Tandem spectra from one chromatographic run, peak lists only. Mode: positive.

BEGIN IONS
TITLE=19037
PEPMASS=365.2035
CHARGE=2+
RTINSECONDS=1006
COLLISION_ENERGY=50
521.2863 22
447.2323 45
422.1308 18
228.4168 100
127.0867 47
84.0809 46
END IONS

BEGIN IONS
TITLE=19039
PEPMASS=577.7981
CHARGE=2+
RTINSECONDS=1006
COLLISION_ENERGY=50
825.1153 11
554.2596 10
397.4334 9
308.6019 11
307.3773 9
228.4310 100
228.3981 57
224.1962 10
161.3481 9
129.1034 10
END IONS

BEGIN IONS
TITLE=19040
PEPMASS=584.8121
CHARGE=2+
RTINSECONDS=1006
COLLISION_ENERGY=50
1134.4999 27
1128.1592 27
1010.1360 24
492.2831 27
392.7258 28
228.4377 43
228.4105 100
167.9654 19
END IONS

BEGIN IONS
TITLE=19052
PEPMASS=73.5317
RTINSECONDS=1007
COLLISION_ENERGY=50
57.0334 50
56.0576 39
56.0494 100
46.7938 10
46.0650 11
END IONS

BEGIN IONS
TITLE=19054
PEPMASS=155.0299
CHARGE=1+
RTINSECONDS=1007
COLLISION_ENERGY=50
114.0039 45
86.0963 100
86.0086 73
84.0807 95
41.9883 43
END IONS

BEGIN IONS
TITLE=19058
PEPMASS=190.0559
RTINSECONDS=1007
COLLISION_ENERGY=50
190.0552 70
187.9425 49
162.0607 49
143.0190 51
97.0130 100
END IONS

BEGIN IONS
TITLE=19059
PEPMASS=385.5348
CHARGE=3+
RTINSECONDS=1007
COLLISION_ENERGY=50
444.4569 13
327.7000 14
280.4676 15
239.8934 13
228.4174 100
150.2576 14
132.3467 13
127.0872 20
126.6743 13
END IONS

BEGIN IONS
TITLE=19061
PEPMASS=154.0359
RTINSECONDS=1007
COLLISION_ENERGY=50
108.0809 100
89.0882 34
88.9294 28
END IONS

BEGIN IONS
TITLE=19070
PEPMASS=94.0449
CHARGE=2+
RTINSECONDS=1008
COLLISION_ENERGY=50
94.0447 6
82.5370 31
82.0139 8
73.5316 27
71.5295 14
71.0289 100
62.5242 13
62.0237 82
59.5210 8
50.5159 14
END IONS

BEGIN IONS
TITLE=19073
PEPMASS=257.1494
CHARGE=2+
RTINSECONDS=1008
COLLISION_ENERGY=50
228.4315 18
228.4006 21
226.2312 6
223.1465 7
126.0547 13
98.0964 100
98.0599 37
84.0805 8
70.0651 20
68.2456 6
END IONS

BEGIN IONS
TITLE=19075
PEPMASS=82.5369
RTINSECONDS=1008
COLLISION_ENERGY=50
52.9250 83
50.1953 100
END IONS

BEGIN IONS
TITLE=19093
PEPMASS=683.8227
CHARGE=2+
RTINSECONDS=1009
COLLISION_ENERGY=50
228.4085 100
158.2540 42
END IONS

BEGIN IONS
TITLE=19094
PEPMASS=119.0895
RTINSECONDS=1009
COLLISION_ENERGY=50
114.2264 23
112.1411 23
103.0541 31
73.0842 100
53.6243 26
END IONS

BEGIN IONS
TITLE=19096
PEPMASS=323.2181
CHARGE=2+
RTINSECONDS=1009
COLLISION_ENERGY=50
484.9697 14
228.4171 100
155.3922 14
129.7977 13
84.0806 73
72.0416 12
END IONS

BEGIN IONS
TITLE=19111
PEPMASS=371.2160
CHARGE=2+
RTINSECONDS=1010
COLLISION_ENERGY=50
228.4096 100
196.5450 16
137.9285 14
128.3054 15
110.0715 25
105.9286 16
84.0809 32
79.6644 14
END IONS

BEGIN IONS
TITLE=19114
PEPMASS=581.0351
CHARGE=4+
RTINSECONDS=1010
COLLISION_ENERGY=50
1109.3876 17
372.6205 18
350.4774 20
267.3380 16
228.4295 100
228.3975 47
220.7913 15
190.3575 16
END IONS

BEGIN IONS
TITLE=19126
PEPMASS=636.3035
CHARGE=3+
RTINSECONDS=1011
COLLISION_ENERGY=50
444.3784 14
228.4171 100
228.3957 11
END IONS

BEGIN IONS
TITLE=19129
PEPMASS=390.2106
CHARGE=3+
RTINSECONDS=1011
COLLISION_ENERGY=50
1154.4034 18
488.0978 17
293.9113 17
275.2426 19
244.1387 19
228.4295 100
228.3987 40
127.5728 19
END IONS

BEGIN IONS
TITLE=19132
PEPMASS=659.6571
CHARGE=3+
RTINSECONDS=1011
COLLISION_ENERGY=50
1693.0560 43
1250.8682 38
485.0902 40
408.9096 35
325.3612 32
261.2422 33
228.5189 33
228.4574 55
228.4379 54
228.4029 100
END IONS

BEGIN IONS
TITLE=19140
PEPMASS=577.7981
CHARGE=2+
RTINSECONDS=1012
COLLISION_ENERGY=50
268.2812 35
228.4237 100
203.8079 30
200.5786 31
157.3325 32
140.2615 33
129.3220 32
129.1023 34
127.0869 55
END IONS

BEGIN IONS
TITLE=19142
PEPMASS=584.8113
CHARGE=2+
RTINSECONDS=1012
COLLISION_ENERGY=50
292.6465 9
230.3711 9
228.4178 100
221.0683 8
129.1025 13
END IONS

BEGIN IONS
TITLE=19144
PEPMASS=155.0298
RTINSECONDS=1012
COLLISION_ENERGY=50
86.0960 83
84.0807 100
END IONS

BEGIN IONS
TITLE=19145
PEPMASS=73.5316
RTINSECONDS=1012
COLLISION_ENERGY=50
57.0334 37
56.0576 21
56.0494 100
44.6950 7
END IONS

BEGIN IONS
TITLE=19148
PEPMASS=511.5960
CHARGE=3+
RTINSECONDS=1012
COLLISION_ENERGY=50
228.4342 83
228.4018 100
212.2946 13
192.7882 15
END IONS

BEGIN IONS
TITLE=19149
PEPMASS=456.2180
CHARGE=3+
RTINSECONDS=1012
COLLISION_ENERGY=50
1066.2899 5
957.9473 5
228.4421 14
228.4100 100
203.9028 6
176.6340 6
143.1175 5
END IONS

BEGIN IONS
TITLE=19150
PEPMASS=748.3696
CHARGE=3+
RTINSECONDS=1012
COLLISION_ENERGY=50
1615.5416 19
1285.8811 18
374.7529 16
242.8187 18
228.4178 100
END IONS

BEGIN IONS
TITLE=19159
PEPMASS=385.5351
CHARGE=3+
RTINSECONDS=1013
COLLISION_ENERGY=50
732.3453 31
642.7589 28
537.1498 24
249.0907 30
228.4280 100
151.8699 25
END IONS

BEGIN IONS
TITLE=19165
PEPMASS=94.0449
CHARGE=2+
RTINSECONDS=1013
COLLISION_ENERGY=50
185.2335 8
166.4236 8
110.5421 8
106.5288 8
82.5370 26
82.0139 11
73.5320 23
71.5292 12
71.0290 100
62.0236 60
END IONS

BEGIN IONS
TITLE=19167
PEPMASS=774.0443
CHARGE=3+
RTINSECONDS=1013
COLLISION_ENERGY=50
740.9695 8
498.9065 10
256.6222 9
235.5739 8
228.4173 100
163.4597 9
END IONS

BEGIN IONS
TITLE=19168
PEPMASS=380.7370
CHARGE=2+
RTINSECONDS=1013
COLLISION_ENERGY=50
549.3550 25
331.9718 29
238.6994 28
234.4580 31
228.4178 100
148.1954 28
88.6953 33
84.0808 87
80.6935 30
END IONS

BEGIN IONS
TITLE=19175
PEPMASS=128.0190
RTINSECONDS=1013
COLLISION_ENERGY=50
100.0755 9
82.0649 100
55.0543 23
49.9664 6
END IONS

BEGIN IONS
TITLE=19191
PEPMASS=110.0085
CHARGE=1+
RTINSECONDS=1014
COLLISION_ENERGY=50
110.0089 38
100.0243 48
86.9926 100
83.0605 50
82.0138 81
73.0870 31
68.9822 71
END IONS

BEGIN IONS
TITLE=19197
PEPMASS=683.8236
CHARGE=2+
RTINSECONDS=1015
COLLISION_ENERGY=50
970.4870 52
916.9440 56
596.5116 51
573.2885 88
517.7452 85
485.7481 78
468.9937 58
228.4251 100
167.0924 54
143.1191 73
END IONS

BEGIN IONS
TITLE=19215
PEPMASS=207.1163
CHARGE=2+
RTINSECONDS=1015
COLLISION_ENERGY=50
228.4176 100
128.0404 14
110.0713 86
92.7644 13
84.0438 13
74.0602 16
70.0651 30
59.2527 14
56.0494 18
END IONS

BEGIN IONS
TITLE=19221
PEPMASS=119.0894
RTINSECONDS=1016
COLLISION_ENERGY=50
103.0547 44
91.0541 42
73.0842 100
56.0579 35
END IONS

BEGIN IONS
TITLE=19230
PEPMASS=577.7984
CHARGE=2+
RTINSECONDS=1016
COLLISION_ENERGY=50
910.8641 61
794.5708 48
675.5797 49
467.9732 56
390.7189 46
228.4288 83
228.4013 100
175.9921 46
129.1014 56
127.0868 79
END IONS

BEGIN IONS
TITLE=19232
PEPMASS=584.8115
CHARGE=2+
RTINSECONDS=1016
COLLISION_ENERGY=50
584.8158 81
362.4677 20
228.4268 100
228.3958 38
129.1024 42
END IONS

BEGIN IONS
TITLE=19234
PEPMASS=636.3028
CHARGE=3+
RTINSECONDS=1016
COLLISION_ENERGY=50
1887.7314 59
1286.4860 57
936.2916 46
228.4058 100
221.3166 47
END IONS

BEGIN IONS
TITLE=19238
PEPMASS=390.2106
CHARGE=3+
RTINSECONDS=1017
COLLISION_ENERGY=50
228.4613 28
228.4083 100
228.3887 25
169.4885 23
123.1754 28
END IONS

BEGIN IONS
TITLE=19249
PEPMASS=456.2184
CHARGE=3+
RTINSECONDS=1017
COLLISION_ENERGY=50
991.4370 18
228.4639 16
228.4345 73
228.4028 100
143.1184 20
END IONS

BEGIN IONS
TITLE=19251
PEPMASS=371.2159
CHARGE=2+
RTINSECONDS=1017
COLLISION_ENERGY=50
367.6851 15
228.4174 100
157.6374 12
129.1024 26
110.0715 35
104.4501 11
84.0808 69
END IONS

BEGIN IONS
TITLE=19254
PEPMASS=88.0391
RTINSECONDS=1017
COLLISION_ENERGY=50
88.0393 30
56.1754 22
42.0338 100
END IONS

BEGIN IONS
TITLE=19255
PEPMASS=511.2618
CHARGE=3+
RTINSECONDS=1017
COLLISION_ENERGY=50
1297.4373 15
1130.7444 14
1102.0630 13
797.0248 14
752.5302 13
557.1194 12
530.5364 13
228.4172 100
157.8302 12
155.4161 14
END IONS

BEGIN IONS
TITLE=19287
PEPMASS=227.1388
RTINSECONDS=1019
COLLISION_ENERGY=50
181.1333 74
153.1391 71
113.9062 36
82.0651 71
70.0650 97
68.0493 48
58.0651 100
57.9408 35
END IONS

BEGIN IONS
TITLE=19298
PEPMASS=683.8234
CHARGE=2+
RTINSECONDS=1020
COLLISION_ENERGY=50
810.8340 23
799.5070 26
573.2869 53
517.7441 45
498.1477 25
485.7460 29
228.4073 100
171.0770 30
143.1173 44
143.0823 26
END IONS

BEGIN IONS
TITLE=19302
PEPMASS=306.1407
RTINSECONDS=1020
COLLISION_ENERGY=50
280.1623 44
262.1507 10
235.1406 7
180.0616 25
178.0586 100
169.0955 17
152.0668 44
151.0838 11
123.0400 8
84.0810 8
END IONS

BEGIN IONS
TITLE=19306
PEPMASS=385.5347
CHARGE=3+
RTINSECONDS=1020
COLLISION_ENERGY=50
357.2177 23
253.2928 30
228.4140 100
158.4911 22
END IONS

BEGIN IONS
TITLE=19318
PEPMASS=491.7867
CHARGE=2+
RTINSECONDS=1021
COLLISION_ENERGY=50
590.4950 12
458.8405 13
228.4228 100
144.0512 11
END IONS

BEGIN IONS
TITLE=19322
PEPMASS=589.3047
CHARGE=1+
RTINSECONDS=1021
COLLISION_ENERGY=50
306.1411 40
280.1619 100
262.1521 35
235.1405 18
233.1248 15
180.0617 29
152.0669 47
123.0402 15
119.0210 9
70.0652 12
END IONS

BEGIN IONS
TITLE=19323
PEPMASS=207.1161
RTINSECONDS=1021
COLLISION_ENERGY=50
122.0706 33
110.0713 100
109.1100 44
70.0654 41
END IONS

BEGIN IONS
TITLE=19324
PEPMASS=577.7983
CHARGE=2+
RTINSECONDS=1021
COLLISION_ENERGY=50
506.0661 27
360.1609 27
232.8083 26
229.0584 25
228.4343 97
228.4021 100
172.4185 23
168.0598 24
154.7130 27
144.5610 30
END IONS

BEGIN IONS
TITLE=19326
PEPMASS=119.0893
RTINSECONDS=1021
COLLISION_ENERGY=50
91.0547 58
85.5065 51
77.3958 61
74.7904 51
73.9044 55
73.0841 100
51.4926 63
50.2478 46
45.1042 48
END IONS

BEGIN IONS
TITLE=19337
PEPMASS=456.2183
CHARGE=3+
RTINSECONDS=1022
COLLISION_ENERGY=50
800.3901 7
268.3216 7
228.4259 100
228.3952 16
END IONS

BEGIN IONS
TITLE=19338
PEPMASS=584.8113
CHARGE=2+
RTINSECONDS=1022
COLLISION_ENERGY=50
584.8128 100
498.9700 41
253.2348 42
228.4318 62
228.4083 72
225.4035 43
203.8951 47
134.2549 46
129.1031 59
END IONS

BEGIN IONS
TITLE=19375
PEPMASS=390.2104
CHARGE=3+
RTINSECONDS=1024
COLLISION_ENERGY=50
290.7651 13
228.4258 100
228.3950 21
216.6797 12
END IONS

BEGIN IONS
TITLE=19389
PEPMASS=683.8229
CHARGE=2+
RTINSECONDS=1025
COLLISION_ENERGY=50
573.2844 70
533.3640 47
228.4272 100
214.7861 42
203.6564 50
143.1180 77
END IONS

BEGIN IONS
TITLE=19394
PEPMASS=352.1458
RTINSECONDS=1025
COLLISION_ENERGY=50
94.9019 57
86.0595 58
81.9532 65
70.0652 100
END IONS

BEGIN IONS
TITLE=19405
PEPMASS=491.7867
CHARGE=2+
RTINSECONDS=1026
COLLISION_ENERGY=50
411.7610 73
313.8379 27
228.4241 100
197.1266 35
128.6785 30
110.0716 61
END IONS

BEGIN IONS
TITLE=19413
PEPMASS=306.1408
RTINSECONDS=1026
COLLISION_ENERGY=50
280.1637 17
180.0618 18
178.0589 100
169.0947 28
152.0670 32
151.8665 9
151.8504 9
118.9780 9
103.1158 10
81.0135 10
END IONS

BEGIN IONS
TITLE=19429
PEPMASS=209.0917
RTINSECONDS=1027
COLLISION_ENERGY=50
181.0972 34
84.0444 51
70.0649 100
63.9965 15
END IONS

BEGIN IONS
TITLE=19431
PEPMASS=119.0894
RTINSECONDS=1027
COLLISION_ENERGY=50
87.9759 39
84.9718 42
73.0841 100
72.0802 52
55.0544 38
END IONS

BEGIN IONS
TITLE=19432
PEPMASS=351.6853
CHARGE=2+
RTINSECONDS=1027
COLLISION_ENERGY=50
228.4164 100
215.5818 20
151.4865 25
139.6121 22
93.4737 27
86.0602 25
85.8768 20
END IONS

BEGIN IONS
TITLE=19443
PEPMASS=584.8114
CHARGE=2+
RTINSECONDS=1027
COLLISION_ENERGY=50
1130.1520 20
1124.7268 22
941.2838 19
584.8060 32
351.7489 17
228.4179 100
223.9597 17
187.1071 20
151.0519 18
129.1026 20
END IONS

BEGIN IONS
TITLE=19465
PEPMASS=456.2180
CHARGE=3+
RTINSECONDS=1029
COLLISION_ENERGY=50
1194.9919 9
250.3907 8
228.4173 100
END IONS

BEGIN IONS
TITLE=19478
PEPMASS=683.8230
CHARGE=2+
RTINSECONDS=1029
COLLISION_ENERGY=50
485.7460 48
248.4285 45
228.4302 100
165.3134 35
END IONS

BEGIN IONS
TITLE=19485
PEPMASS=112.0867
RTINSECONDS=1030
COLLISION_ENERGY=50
112.0870 96
103.9863 18
95.0604 100
70.0650 31
60.0310 20
56.0495 24
END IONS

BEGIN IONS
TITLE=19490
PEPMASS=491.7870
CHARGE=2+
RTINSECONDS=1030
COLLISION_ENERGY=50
411.7656 53
369.2199 27
355.2242 36
268.3568 18
228.4382 43
228.4070 97
215.6992 18
197.1283 27
176.1187 31
110.0709 100
END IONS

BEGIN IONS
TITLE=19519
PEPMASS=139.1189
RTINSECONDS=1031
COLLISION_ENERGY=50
139.1220 58
122.0816 38
107.9613 35
92.1103 100
51.9477 36
END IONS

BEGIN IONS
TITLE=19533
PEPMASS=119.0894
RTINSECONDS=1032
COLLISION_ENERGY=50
119.0898 60
100.0264 39
73.0840 100
69.2927 38
40.1548 37
END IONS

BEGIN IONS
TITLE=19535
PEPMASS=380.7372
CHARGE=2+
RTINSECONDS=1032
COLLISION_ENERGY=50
486.2670 26
415.9054 27
318.9291 27
228.4225 100
215.2703 29
129.1177 24
129.1027 37
84.0810 86
END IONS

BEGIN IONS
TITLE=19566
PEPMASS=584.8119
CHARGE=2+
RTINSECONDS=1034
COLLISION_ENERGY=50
857.7564 44
685.4619 37
228.4195 100
214.8431 46
180.1417 33
END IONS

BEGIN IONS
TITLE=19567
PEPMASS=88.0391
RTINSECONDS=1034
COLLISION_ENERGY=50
88.0393 80
70.0650 33
43.0540 31
42.0338 100
END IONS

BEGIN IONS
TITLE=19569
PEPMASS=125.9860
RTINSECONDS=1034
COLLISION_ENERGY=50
109.0738 100
49.0705 83
END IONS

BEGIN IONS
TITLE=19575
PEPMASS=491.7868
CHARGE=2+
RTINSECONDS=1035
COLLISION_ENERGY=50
827.7362 22
411.7629 31
355.2185 33
228.4356 33
228.4050 100
197.1285 32
176.1178 27
114.4903 20
110.0715 59
106.0754 19
END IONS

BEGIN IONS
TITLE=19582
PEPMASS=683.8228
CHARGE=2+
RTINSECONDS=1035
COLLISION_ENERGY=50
1116.1180 28
996.5983 26
968.3538 26
228.4287 100
201.0953 26
END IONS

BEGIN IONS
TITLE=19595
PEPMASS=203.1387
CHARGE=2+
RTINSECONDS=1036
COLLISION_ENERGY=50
280.9076 17
257.8343 17
228.4190 59
157.3355 16
132.1017 32
112.1235 17
86.0962 100
84.0808 49
72.1938 16
53.4248 16
END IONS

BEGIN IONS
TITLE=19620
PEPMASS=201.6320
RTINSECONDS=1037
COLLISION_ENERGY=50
138.5823 15
138.3618 19
124.2354 19
112.0866 18
110.6929 15
70.0651 100
60.0555 30
47.6313 16
46.6780 16
45.5353 18
END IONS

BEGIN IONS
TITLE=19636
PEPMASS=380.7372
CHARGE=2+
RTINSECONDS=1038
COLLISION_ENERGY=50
702.8573 28
359.0281 27
283.2764 28
228.4062 100
127.0776 22
84.0809 88
END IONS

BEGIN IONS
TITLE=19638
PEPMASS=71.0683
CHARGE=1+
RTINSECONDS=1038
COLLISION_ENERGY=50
71.0684 100
47.9286 5
END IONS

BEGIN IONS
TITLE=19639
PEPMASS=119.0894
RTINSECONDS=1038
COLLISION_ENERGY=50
73.0841 100
65.4361 29
43.9646 27
42.8396 26
END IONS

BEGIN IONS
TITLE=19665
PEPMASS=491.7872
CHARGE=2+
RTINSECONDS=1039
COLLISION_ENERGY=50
857.3770 39
301.5806 37
300.1651 44
228.4267 100
228.4005 50
197.1290 50
110.0716 66
END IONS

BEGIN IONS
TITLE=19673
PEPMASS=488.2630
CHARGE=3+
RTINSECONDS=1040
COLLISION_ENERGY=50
1363.9421 10
1206.1304 11
640.7891 10
513.8190 10
228.4267 100
228.3956 23
222.5187 11
217.5677 9
196.7164 9
154.1888 10
END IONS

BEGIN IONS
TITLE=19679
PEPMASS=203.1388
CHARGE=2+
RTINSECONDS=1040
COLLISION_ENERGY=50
228.4149 67
132.1009 23
112.1116 20
86.0963 86
84.0804 100
72.7882 20
70.0649 23
61.5368 18
58.0652 24
57.1630 18
END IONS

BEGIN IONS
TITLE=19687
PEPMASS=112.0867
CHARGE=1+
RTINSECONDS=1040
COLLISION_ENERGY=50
112.0870 51
95.0603 100
83.0603 14
70.0649 18
68.0499 18
END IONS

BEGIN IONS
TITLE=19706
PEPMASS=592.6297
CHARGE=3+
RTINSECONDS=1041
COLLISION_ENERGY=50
1051.8789 13
910.4637 14
499.0775 12
374.6072 13
232.7484 12
228.4168 100
158.1310 13
END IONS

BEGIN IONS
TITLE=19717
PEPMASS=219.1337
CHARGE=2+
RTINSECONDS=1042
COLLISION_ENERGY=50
228.4090 28
173.1282 22
132.1021 27
86.0963 67
84.0805 17
74.0598 100
72.0807 41
69.3834 13
60.0443 70
56.0490 17
END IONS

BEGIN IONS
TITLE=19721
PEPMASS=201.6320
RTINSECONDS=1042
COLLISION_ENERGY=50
99.5537 17
94.8926 22
70.0650 100
60.0556 19
END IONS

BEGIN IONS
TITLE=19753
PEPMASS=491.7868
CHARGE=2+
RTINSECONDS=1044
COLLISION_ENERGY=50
391.0812 23
337.8182 26
279.5282 24
228.4241 100
205.1647 26
143.7718 24
137.0032 26
134.5121 25
109.5966 28
END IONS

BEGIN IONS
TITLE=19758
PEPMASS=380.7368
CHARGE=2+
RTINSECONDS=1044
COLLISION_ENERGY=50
544.0857 18
337.6855 18
237.2845 16
228.4100 100
122.3193 17
84.0805 81
END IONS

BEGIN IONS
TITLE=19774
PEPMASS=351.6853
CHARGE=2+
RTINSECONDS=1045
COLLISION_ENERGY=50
679.0958 28
673.3508 23
532.1238 23
249.5962 28
236.8190 23
228.4295 100
228.3983 40
168.7473 23
86.0602 46
84.3229 23
END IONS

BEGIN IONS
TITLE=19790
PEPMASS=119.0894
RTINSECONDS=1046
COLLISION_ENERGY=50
108.2645 28
85.1177 31
84.6436 27
73.0841 100
54.8811 33
45.3179 35
END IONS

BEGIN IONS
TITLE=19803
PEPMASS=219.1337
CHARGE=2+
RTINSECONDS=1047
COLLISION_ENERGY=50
228.4295 67
228.3985 28
173.1284 20
132.1022 22
86.0962 64
84.0807 96
74.0601 100
72.0807 48
60.0443 58
56.0495 25
END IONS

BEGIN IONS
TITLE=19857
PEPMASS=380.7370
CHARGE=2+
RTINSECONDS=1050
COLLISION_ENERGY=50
584.5639 23
487.0945 24
436.1300 26
407.1153 25
309.1428 26
228.4290 90
228.3979 50
89.2818 22
84.0807 100
80.5351 22
END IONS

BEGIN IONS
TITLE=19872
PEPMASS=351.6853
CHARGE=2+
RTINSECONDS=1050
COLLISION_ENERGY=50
316.1440 38
265.2190 42
243.4057 42
238.9954 43
228.4180 91
94.5162 51
91.6337 40
86.0595 100
END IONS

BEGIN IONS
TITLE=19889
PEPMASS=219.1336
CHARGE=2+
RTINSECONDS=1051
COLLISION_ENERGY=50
228.4179 13
136.0759 11
129.1016 4
91.0543 4
86.0963 9
84.0806 100
74.0599 11
72.0806 8
60.0444 7
56.0495 6
END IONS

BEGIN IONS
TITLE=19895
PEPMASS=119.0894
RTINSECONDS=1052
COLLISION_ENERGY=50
91.0541 35
73.0840 100
72.0807 37
51.9638 30
END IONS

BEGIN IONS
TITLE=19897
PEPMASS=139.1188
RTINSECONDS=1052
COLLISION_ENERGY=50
139.1223 100
135.4167 54
98.3408 48
92.1101 72
80.7097 54
52.3780 49
END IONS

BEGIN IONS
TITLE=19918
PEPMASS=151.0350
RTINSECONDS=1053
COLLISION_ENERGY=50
87.4945 87
56.5947 95
52.4312 100
41.8025 97
END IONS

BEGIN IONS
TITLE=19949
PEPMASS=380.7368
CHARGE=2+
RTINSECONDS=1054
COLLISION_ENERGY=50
505.7578 29
434.7311 30
327.7384 31
228.4301 100
195.3947 26
100.2671 25
84.3203 26
84.0808 91
END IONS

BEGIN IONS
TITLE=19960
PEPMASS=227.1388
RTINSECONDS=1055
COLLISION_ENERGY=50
227.1407 59
181.1329 69
153.1384 100
93.9525 37
82.0651 90
70.0652 75
58.0652 81
55.0391 40
END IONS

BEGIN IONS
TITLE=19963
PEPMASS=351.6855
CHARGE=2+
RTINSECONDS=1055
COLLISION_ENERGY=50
559.1147 12
228.4175 100
198.8862 12
161.2400 13
129.6949 13
95.5095 12
86.0602 13
END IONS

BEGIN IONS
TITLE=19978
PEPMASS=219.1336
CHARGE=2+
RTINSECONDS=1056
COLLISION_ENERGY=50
228.4341 15
228.4021 15
136.0756 12
129.1026 7
86.0964 16
84.0806 100
74.0600 19
72.0808 6
60.0443 8
56.0494 9
END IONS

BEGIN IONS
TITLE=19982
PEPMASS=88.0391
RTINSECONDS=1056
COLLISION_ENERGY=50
88.0396 50
70.0285 28
43.0541 26
42.0338 100
END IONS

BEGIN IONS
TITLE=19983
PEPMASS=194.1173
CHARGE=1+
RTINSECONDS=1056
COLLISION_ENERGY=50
135.0446 100
113.7474 52
107.0498 63
64.7869 73
58.0651 81
END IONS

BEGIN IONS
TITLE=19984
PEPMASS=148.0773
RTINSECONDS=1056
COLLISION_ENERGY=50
107.8992 18
85.0844 80
84.0806 35
84.0442 100
END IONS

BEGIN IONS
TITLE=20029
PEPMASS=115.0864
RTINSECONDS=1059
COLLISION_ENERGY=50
115.0868 9
70.0650 100
END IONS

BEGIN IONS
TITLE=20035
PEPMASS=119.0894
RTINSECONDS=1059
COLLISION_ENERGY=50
119.0892 43
92.3572 39
88.3396 44
73.0838 100
47.4828 41
END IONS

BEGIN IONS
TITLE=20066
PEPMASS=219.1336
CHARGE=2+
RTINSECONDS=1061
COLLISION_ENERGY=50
228.4321 57
228.3999 37
136.0754 15
132.1015 24
86.0960 66
84.0805 100
74.0597 63
72.0807 42
60.0445 61
56.0494 22
END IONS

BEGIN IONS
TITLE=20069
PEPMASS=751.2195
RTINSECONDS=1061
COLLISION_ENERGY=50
358.7079 22
297.9062 25
247.3370 23
228.4205 100
208.6929 25
185.7359 24
162.4980 24
END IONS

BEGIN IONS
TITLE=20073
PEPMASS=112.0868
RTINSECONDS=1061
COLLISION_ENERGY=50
112.0871 87
99.0420 20
95.0603 100
70.0653 48
46.9335 19
END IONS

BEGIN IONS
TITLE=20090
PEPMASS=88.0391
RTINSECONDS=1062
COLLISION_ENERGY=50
88.0394 63
70.0649 42
46.0650 40
43.0542 38
42.0337 100
END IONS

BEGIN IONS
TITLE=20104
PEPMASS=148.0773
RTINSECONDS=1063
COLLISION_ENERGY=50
131.0896 37
85.0842 92
84.0807 59
84.0443 100
72.9843 29
41.9331 26
END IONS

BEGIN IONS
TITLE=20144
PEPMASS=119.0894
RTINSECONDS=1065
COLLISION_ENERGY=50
93.3385 45
74.0596 49
73.0841 100
72.2755 48
43.3462 59
END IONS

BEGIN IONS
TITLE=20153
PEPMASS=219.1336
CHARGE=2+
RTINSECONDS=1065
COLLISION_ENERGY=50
228.4174 100
141.1486 13
132.6191 13
118.0860 18
86.0963 65
84.5428 14
84.0808 45
74.0598 63
72.0807 43
60.0443 55
END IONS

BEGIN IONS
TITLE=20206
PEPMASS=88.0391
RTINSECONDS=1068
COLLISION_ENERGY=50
88.0390 57
70.0284 22
43.0543 33
42.0338 100
END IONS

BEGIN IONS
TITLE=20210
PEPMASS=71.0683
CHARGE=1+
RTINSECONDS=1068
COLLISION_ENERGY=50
71.0683 100
62.6198 6
55.0542 7
END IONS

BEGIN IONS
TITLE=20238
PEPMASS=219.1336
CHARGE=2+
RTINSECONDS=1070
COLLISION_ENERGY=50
333.8395 8
228.4173 100
136.0755 9
118.0861 11
86.0965 32
84.0809 12
74.0600 43
72.0807 26
60.0443 39
56.0494 13
END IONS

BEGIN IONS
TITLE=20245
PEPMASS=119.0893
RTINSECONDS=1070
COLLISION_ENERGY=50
85.2527 27
73.0841 100
60.3771 29
46.1515 28
44.6501 30
END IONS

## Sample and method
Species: Escherichia coli
Acquired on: Thermo Orbitrap Exploris 240
Run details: strain: clinical isolate; material: culture supernatant; time: 0 h; dose: 4x MIC
Study: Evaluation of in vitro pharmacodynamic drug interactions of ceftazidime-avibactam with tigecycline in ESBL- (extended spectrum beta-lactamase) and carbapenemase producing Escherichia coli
